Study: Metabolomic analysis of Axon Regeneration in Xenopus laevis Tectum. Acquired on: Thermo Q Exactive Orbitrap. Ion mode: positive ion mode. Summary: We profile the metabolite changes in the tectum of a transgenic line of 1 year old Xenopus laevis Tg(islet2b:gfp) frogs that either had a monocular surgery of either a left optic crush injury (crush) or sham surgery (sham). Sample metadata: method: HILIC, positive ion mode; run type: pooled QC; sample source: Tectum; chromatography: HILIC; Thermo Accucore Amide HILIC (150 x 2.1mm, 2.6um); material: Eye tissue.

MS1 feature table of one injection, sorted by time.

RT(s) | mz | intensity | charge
893 | 122.0963 | 4.6e4 | -
893 | 277.1039 | 4.5e4 | -
893 | 169.1595 | 4.5e4 | -
893 | 205.1904 | 4.4e4 | -
893 | 114.1277 | 4.4e4 | -
893 | 336.2731 | 4.4e4 | -
893 | 233.0778 | 4.4e4 | -
893 | 296.2421 | 4.3e4 | -
893 | 337.1451 | 4.3e4 | -
893 | 348.3247 | 4.2e4 | 1
893 | 141.1018 | 4.2e4 | -
893 | 188.1639 | 4.2e4 | -
893 | 226.9507 | 4.1e4 | -
893 | 270.2781 | 4.1e4 | -
893 | 233.2004 | 4.1e4 | -
893 | 202.1795 | 4.1e4 | -
893 | 340.3198 | 4.0e4 | -
893 | 509.2858 | 3.9e4 | 1
893 | 148.1327 | 3.9e4 | -
893 | 497.2340 | 3.9e4 | 1
893 | 169.1694 | 3.8e4 | -
893 | 729.4161 | 3.7e4 | 1
893 | 314.3041 | 3.6e4 | -
893 | 183.1486 | 3.6e4 | -
893 | 154.1334 | 3.5e4 | -
893 | 228.2678 | 3.5e4 | -
893 | 318.2910 | 3.5e4 | 1
893 | 144.1379 | 3.3e4 | -
893 | 302.2832 | 3.3e4 | -
893 | 140.0678 | 3.3e4 | -
893 | 289.1401 | 3.2e4 | -
893 | 195.1221 | 3.1e4 | -
893 | 123.0789 | 3.1e4 | -
893 | 328.2317 | 3.1e4 | -
893 | 174.1483 | 3.1e4 | -
893 | 156.0416 | 3.1e4 | -
893 | 117.1021 | 3.1e4 | -
893 | 173.0779 | 3.1e4 | -
893 | 212.1485 | 3.0e4 | -
893 | 120.0806 | 3.0e4 | -
893 | 371.0909 | 3.0e4 | 1
893 | 172.1690 | 3.0e4 | -
893 | 280.2989 | 2.9e4 | -
893 | 222.1692 | 2.9e4 | -
893 | 116.1433 | 2.8e4 | -
893 | 254.2833 | 2.8e4 | -
893 | 368.3509 | 2.8e4 | -
893 | 356.3145 | 2.7e4 | -
893 | 108.0808 | 2.7e4 | -
893 | 268.2108 | 2.7e4 | -
893 | 186.1846 | 2.7e4 | -
893 | 374.3403 | 2.7e4 | -
893 | 541.2602 | 2.6e4 | -
893 | 368.4237 | 2.6e4 | -
893 | 329.1712 | 2.6e4 | -
893 | 326.3769 | 2.6e4 | -
893 | 449.2856 | 2.5e4 | 1
893 | 135.0146 | 2.5e4 | -
893 | 585.2861 | 2.4e4 | -
893 | 221.1852 | 2.4e4 | -
898 | 113.1072 | 2.2e5 | -
